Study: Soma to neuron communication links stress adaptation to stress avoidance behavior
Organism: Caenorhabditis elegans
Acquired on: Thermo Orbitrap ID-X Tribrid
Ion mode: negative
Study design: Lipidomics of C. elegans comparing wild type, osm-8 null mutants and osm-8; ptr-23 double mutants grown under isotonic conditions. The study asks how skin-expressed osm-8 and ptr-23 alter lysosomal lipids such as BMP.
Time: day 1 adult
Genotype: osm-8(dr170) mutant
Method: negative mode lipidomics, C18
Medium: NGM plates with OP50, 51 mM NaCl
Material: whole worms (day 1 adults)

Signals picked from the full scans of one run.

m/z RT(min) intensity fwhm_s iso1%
770.5331 10.78 3.9e5 9 46
816.5749 10.83 2.2e6 9 49
773.5328 10.83 7.7e5 9 49
892.6059 10.86 2.8e5 9 59
750.5070 10.88 3.5e6 9 44
832.5100 10.88 2.9e5 11 59
866.5902 11.01 1.4e6 11 53
700.3234 11.01 3.0e5 15 32
878.5902 11.09 5.9e6 9 54
764.5227 11.11 6.1e5 9 44
960.5931 11.11 4.0e5 12 63
774.5279 11.21 3.5e5 12 51
854.5902 11.24 1.2e6 14 54
800.5437 11.24 6.5e5 9 44
816.5749 11.26 1.2e6 9 48
750.5069 11.29 1.7e6 9 44
726.5072 11.29 9.2e5 11 46
688.4915 11.31 1.2e6 18 41
842.5902 11.37 6.1e6 11 51
259.1185 11.37 6.8e5 947 16
804.5749 11.39 1.4e6 12 49
924.5932 11.39 3.6e5 14 60
714.5072 11.52 1.1e6 9 42
726.5071 11.57 6.7e5 11 43
816.5748 11.59 5.1e6 9 48
898.5775 11.59 4.2e5 11 49
738.5071 11.64 5.9e5 9 46
773.5324 11.67 2.5e5 8 46
764.5225 11.72 9.2e5 8 46
854.5901 11.75 9.8e5 9 48
657.5669 11.77 1.3e6 8 40
776.5224 11.77 8.2e5 9 48
671.5462 11.82 1.2e6 9 48
811.6189 11.85 1.5e7 11 45
810.6125 11.87 9.2e5 12 -
752.5224 11.87 4.7e5 12 42
866.5900 11.87 3.9e5 12 60
893.6222 11.90 4.0e5 17 60
721.5041 11.92 3.0e5 11 56
353.3421 11.95 8.1e5 11 25
726.5072 11.97 3.0e5 9 45
788.5436 11.97 2.7e5 9 40
714.5072 12.00 1.7e6 9 40
868.6059 12.02 1.8e6 11 50
676.4915 12.02 3.6e5 9 41
740.5228 12.08 3.2e6 9 46
880.6057 12.08 1.2e6 12 51
702.5071 12.10 7.8e5 12 40
582.5099 12.13 3.7e5 9 42
804.5750 12.28 6.0e5 11 48
714.5071 12.30 2.4e6 9 42
784.5486 12.35 2.8e5 11 61
830.5904 12.38 9.1e6 11 50
671.5462 12.41 7.7e5 9 54
787.5483 12.41 3.8e5 9 58
912.5931 12.43 4.7e5 15 65
752.5226 12.51 8.1e5 9 50
697.5042 12.53 3.3e5 14 56
863.5638 12.56 2.9e5 11 54
764.5225 12.58 6.5e6 9 46
846.5251 12.58 3.9e5 11 64
709.5509 12.61 9.1e5 11 42
817.6400 12.63 5.6e5 9 56
740.5229 12.68 4.9e5 9 49
880.6058 12.71 1.3e6 9 57
702.5072 12.73 4.2e5 18 51
766.5386 12.76 6.8e5 9 47
778.5382 12.79 4.0e5 9 43
814.5591 12.84 5.4e5 9 46
788.5435 12.84 2.9e5 12 37
728.5228 12.89 2.1e6 11 43
690.5072 12.89 3.6e5 9 40
687.5773 12.91 1.1e6 9 42
756.5538 12.91 3.4e5 12 46
752.5225 12.94 3.1e5 9 42
367.3577 12.94 2.5e5 9 23
784.5485 12.99 4.0e5 9 47
702.5071 13.04 2.3e6 9 43
856.6058 13.07 2.6e6 11 54
596.5257 13.09 3.5e5 8 37
728.5227 13.12 4.0e6 11 44
818.5905 13.12 1.3e6 15 56
723.5198 13.14 2.7e5 17 -
775.5484 13.17 2.8e6 11 48
844.6058 13.19 6.1e6 12 51
926.6089 13.24 4.0e5 17 57
740.5229 13.32 7.3e5 9 50
851.6483 13.39 2.5e5 8 45
367.3578 13.42 1.2e6 9 24
786.5645 13.45 5.7e5 9 43
778.5385 13.45 5.1e5 9 53
495.4779 13.50 3.5e5 8 29
755.5419 13.57 2.4e5 9 -
802.5593 13.60 3.7e5 11 47
766.5384 13.62 7.1e5 9 48
818.5906 13.62 2.6e5 9 -
776.5801 13.65 4.1e5 9 57
870.6217 13.67 6.3e5 9 54
882.6215 13.75 1.4e6 11 51
685.5042 13.75 3.5e5 11 49
726.5436 13.75 3.0e5 9 43
748.5277 13.80 3.1e6 9 52
939.6639 13.80 3.0e5 9 49
754.5382 13.83 1.4e6 9 51
770.5693 13.85 3.1e5 11 56
716.5229 13.90 4.2e6 12 42
778.5382 13.90 4.0e5 9 48
742.5385 13.93 7.7e6 9 49
824.5412 13.93 4.9e5 11 45
832.6062 13.98 1.2e6 12 52
772.5487 13.98 2.5e5 8 34
844.6059 14.08 4.7e6 9 47
301.1659 14.08 4.0e6 15 13
361.1867 14.08 6.8e5 15 18
926.6089 14.08 4.4e5 11 50
727.4096 14.08 2.9e5 12 62
756.5540 14.18 1.4e6 9 51
766.5382 14.23 1.1e6 8 42
750.5433 14.26 1.4e6 8 53
833.6376 14.28 1.4e6 11 53
782.5559 14.28 1.3e6 12 44
716.5228 14.33 1.4e6 8 39
800.5799 14.33 5.7e5 9 58
768.5544 14.33 3.3e5 14 47
685.5980 14.33 3.1e5 8 52
381.3734 14.33 3.1e5 9 28
858.6215 14.36 6.0e5 21 54
774.5644 14.36 4.2e5 9 52
699.5774 14.38 3.6e6 8 45
832.6062 14.38 5.0e5 12 46
780.5539 14.41 5.3e5 9 55
699.5199 14.46 1.4e6 11 46
724.5279 14.46 5.3e5 8 52
712.5279 14.51 4.0e5 12 54
824.5413 14.51 3.3e5 8 45
742.5384 14.54 4.0e6 9 46
758.5694 14.54 1.2e6 8 47
704.5228 14.54 7.0e5 9 45
726.5437 14.54 2.6e5 9 43
865.6636 14.59 1.3e6 9 54
761.5691 14.59 1.1e6 8 50
730.5384 14.61 4.8e6 9 44
786.5642 14.61 3.6e6 8 46
812.5413 14.61 3.4e5 9 44
750.5432 14.69 9.8e5 8 48
743.5418 14.71 1.8e6 9 -
858.6214 14.74 1.1e7 9 53
381.3734 14.74 9.9e5 8 24
605.4783 14.74 6.7e5 8 41
832.6062 14.74 6.3e5 12 57
610.5410 14.76 2.5e5 9 48
940.6240 14.79 6.1e5 14 54
714.5435 14.87 7.5e5 14 51
699.5773 14.87 4.4e5 8 53
762.5435 14.89 2.9e5 8 37
788.5801 14.94 2.6e6 9 48
730.5385 14.94 2.4e6 9 45
792.5538 14.94 8.0e5 8 55
713.5568 14.94 2.6e5 6 -
595.5417 14.97 1.0e6 8 37
776.5800 14.97 5.9e5 8 45
845.6709 14.97 5.4e5 6 49
726.5436 14.99 1.8e6 8 47
768.5539 15.04 1.2e6 8 50
817.6429 15.07 6.1e5 11 52
752.5591 15.07 5.6e5 8 56
884.6371 15.09 5.3e5 9 59
872.6372 15.09 5.0e5 8 62
700.5279 15.12 8.4e5 8 46
687.5198 15.12 2.7e5 11 48
750.5433 15.17 2.0e6 8 50
718.5386 15.17 4.1e5 9 46
740.5593 15.22 1.6e6 8 46
715.6087 15.22 1.6e6 8 46
742.5385 15.25 5.2e5 8 40
728.5593 15.27 2.3e6 9 42
838.5564 15.27 3.2e5 11 45
756.5538 15.30 9.6e6 8 47
847.6529 15.30 6.8e6 9 54
830.6353 15.30 1.2e6 8 58
613.4864 15.30 5.0e5 6 47
571.4939 15.30 5.0e5 8 32
730.5385 15.32 5.1e6 8 47
929.6559 15.32 3.4e5 14 55
417.2126 15.32 2.6e5 733 -
846.6214 15.35 1.7e6 9 52
702.5435 15.42 2.2e6 9 46
715.5751 15.42 3.1e5 9 48
784.5462 15.42 2.5e5 6 42
395.3890 15.45 8.7e5 8 35
800.5797 15.45 2.8e5 8 44
726.5436 15.47 8.8e6 8 44
808.5463 15.47 6.1e5 9 53
752.5589 15.50 8.0e5 8 51
718.5386 15.50 2.6e5 8 37
862.6612 15.52 1.6e6 6 58
688.5279 15.52 7.5e5 8 50
802.6397 15.52 4.0e5 6 50
879.6795 15.55 3.7e5 9 48
782.5694 15.60 3.3e5 8 46
745.5856 15.63 7.7e5 9 48
872.6370 15.63 5.3e5 17 54
794.5692 15.63 2.8e5 8 51
701.5352 15.70 2.6e5 9 -
967.6949 15.73 4.5e5 6 48
728.5592 15.75 1.5e7 8 44
713.5354 15.75 1.2e6 9 -
810.5618 15.75 8.5e5 8 50
770.5692 15.75 7.0e5 9 51
741.3192 15.75 6.7e5 9 34
738.3448 15.75 4.8e5 8 34
1458.1264 15.75 3.5e5 6 -
395.3890 15.78 1.6e6 6 27
1474.1214 15.78 2.7e5 8 95
744.5540 15.80 9.8e6 8 44
654.5673 15.80 9.4e5 8 42
690.5435 15.80 8.3e5 8 45
740.5590 15.80 5.9e5 8 54
826.5565 15.80 5.6e5 8 42
594.5460 15.80 3.6e5 8 -
714.5433 15.83 3.3e6 8 42
861.6683 15.83 2.6e5 9 -
752.5588 15.88 2.6e6 8 47
699.5408 15.88 1.7e6 9 46
872.6370 15.91 3.3e6 8 58
954.6398 15.91 3.0e5 8 48
626.5723 15.93 4.7e5 8 39
831.6585 15.96 3.7e6 9 55
686.5933 15.96 8.7e5 8 49
913.6612 15.96 3.3e5 9 55
802.5956 15.98 2.7e5 8 57
695.5824 16.01 1.4e6 6 47
742.5751 16.06 7.6e5 8 44
893.6949 16.06 2.5e5 8 45
677.5355 16.08 2.9e5 14 51
713.6295 16.08 2.9e5 8 -
844.6505 16.11 1.1e7 8 54
716.5597 16.11 3.5e6 9 43
727.6085 16.11 2.2e6 6 54
784.6286 16.11 1.7e6 8 47
740.5591 16.11 1.6e6 8 46
847.6247 16.11 1.6e6 6 52
926.6536 16.11 7.1e5 9 62
820.6064 16.11 6.0e5 9 49
625.5227 16.11 2.5e5 8 -
714.5436 16.13 4.4e6 8 46
861.6686 16.13 1.6e6 9 56
754.5744 16.16 1.5e6 9 44
796.5463 16.16 2.9e5 8 56
701.5353 16.24 3.3e6 6 48
729.5908 16.24 1.7e6 8 47
732.5541 16.26 5.0e5 8 44
713.6294 16.26 2.9e5 8 -
699.5410 16.29 1.3e6 8 45
758.5695 16.29 5.1e5 9 49
876.6769 16.29 4.5e5 6 44
770.5693 16.31 2.5e6 11 49
893.6949 16.31 1.2e6 8 56
646.5638 16.34 2.0e6 8 43
824.5774 16.34 8.1e5 8 47
651.5200 16.34 5.8e5 8 43
742.5748 16.36 1.3e7 8 45
409.4046 16.36 5.5e6 6 29
886.6527 16.36 3.1e5 9 48
716.5592 16.39 1.0e7 8 43
860.6371 16.39 8.5e5 8 49
832.6422 16.39 4.0e5 8 46
1460.1419 16.39 2.6e5 6 -
798.5620 16.41 7.3e5 9 39
754.5746 16.49 1.2e6 8 44
820.5852 16.49 3.1e5 8 -
741.5879 16.51 3.1e5 6 -
638.5725 16.54 5.1e5 8 37
728.5595 16.57 4.7e7 8 44
668.5830 16.57 1.0e7 6 43
608.5618 16.57 3.3e6 6 39
671.5575 16.57 2.1e6 6 42
1458.1264 16.57 2.0e6 6 96
810.5619 16.57 1.4e6 11 53
1338.1286 16.57 5.7e5 6 90
768.5439 16.57 5.4e5 6 55
644.5387 16.57 4.9e5 8 41
433.2075 16.57 2.9e5 684 21
722.5543 16.57 2.7e5 6 49
313.0783 16.57 2.7e5 6 -
791.5549 16.57 2.5e5 9 37
876.6879 16.59 5.8e5 9 -
1480.1085 16.59 2.7e5 8 76
768.5904 16.59 2.7e5 9 42
796.5846 16.59 2.6e5 9 53
409.4047 16.64 2.9e5 8 -
709.5979 16.67 2.6e5 6 -
700.6089 16.69 6.5e6 8 46
640.5878 16.69 2.8e6 8 44
703.5834 16.69 2.1e6 8 46
676.5644 16.69 8.9e5 8 42
800.5700 16.69 8.5e5 6 55
845.6737 16.69 6.6e5 9 57
762.6241 16.69 3.8e5 6 -
782.6118 16.69 3.3e5 8 48
756.5902 16.72 1.2e6 6 45
784.5850 16.72 3.7e5 8 -
890.6921 16.72 2.9e5 6 -
626.5471 16.72 2.7e5 6 -
623.5726 16.74 1.8e6 8 41
817.5587 16.74 6.8e5 11 47
665.5356 16.74 6.6e5 14 42
744.5903 16.74 3.5e5 8 60
758.5693 16.77 2.7e6 9 49
754.5744 16.77 1.2e6 8 45
730.5750 16.79 3.8e7 8 46
858.6661 16.79 1.5e6 8 54
1462.1574 16.79 1.2e6 8 106
875.6842 16.82 2.8e6 11 58
812.5774 16.82 1.3e6 11 46
529.4621 16.84 1.1e6 8 35
641.5177 16.84 4.7e5 6 33
784.5850 16.90 8.1e5 8 45
599.5252 16.92 2.7e5 6 -
890.6923 16.95 1.8e6 6 57
830.6707 16.95 3.9e5 6 55
893.6666 16.95 2.9e5 6 41
716.5590 16.97 5.4e5 9 43
756.5901 17.00 2.0e6 8 50
682.5983 17.00 4.9e5 6 40
907.7107 17.00 2.9e5 9 54
773.6165 17.05 3.0e5 8 48
859.6896 17.10 2.9e5 9 -
679.5511 17.12 5.3e5 12 52
703.5509 17.12 3.9e5 6 50
423.4203 17.12 3.8e5 6 29
772.5849 17.15 2.7e6 8 51
769.3502 17.15 1.5e6 8 40
854.5881 17.15 2.6e5 8 55
742.5747 17.18 3.8e6 8 46
766.3755 17.18 1.4e6 6 35
872.6816 17.18 1.2e6 8 61
718.5747 17.18 9.2e5 8 46
824.5774 17.18 3.8e5 8 41
866.3371 17.18 2.6e5 6 -
655.5626 17.18 2.6e5 8 42
652.5880 17.20 2.1e6 8 39
889.6998 17.20 5.1e5 9 75
1366.1593 17.20 3.0e5 6 88
682.6372 17.20 2.9e5 6 -
906.8477 17.20 2.7e5 8 67
669.5868 17.20 2.5e5 6 -
682.5985 17.23 4.0e7 8 46
622.5773 17.23 1.1e7 8 45
685.5728 17.23 8.3e6 8 46
723.6135 17.23 5.4e6 6 48
727.5721 17.23 3.8e6 9 45
782.5596 17.23 2.7e6 6 57
658.5542 17.23 2.1e6 9 52
764.6012 17.23 1.5e6 8 45
744.6137 17.23 1.4e6 8 49
736.5699 17.23 7.9e5 6 55
1306.1831 17.23 7.2e5 6 78
768.6347 17.23 5.6e5 6 45
805.6163 17.23 3.5e5 6 -
668.5828 17.23 3.3e5 8 -
730.5467 17.28 3.2e5 15 43
859.6894 17.30 5.4e5 8 54
690.5797 17.30 2.5e5 6 43
714.6245 17.33 1.4e6 8 42
654.6033 17.33 5.3e5 6 46
717.5989 17.33 5.0e5 6 51
755.6394 17.35 2.4e6 6 54
527.4463 17.35 1.2e6 8 37
753.6237 17.35 2.6e5 6 44
872.6815 17.38 6.1e6 6 55
423.4202 17.38 1.2e6 8 29
772.5848 17.38 1.1e6 8 53
812.6599 17.38 7.6e5 6 57
875.6560 17.38 7.4e5 6 58
954.6843 17.38 5.8e5 8 60
848.6370 17.38 4.0e5 8 65
744.5906 17.40 2.9e6 8 46
742.5746 17.40 2.4e6 8 51
826.5932 17.40 2.8e5 9 56
889.6998 17.43 7.1e5 9 52
798.6005 17.46 8.2e5 8 49
904.7078 17.51 5.3e5 6 52
727.5721 17.56 3.1e6 6 46
730.5466 17.56 3.1e5 8 54
921.7263 17.56 2.8e5 11 59
744.5904 17.58 4.3e6 8 47
696.6140 17.58 1.1e6 6 47
826.5930 17.58 5.6e5 8 59
679.5510 17.58 4.4e5 11 53
699.5886 17.58 3.9e5 6 48
636.5927 17.58 2.6e5 6 -
841.6396 17.63 3.8e5 5 -
654.6036 17.63 3.0e5 8 40
728.6402 17.66 7.0e5 8 49
786.6006 17.68 1.2e6 8 49
756.5900 17.71 8.4e5 8 51
886.6974 17.71 7.0e5 6 56
684.6141 17.71 2.7e5 8 48
666.6037 17.76 1.2e7 8 43
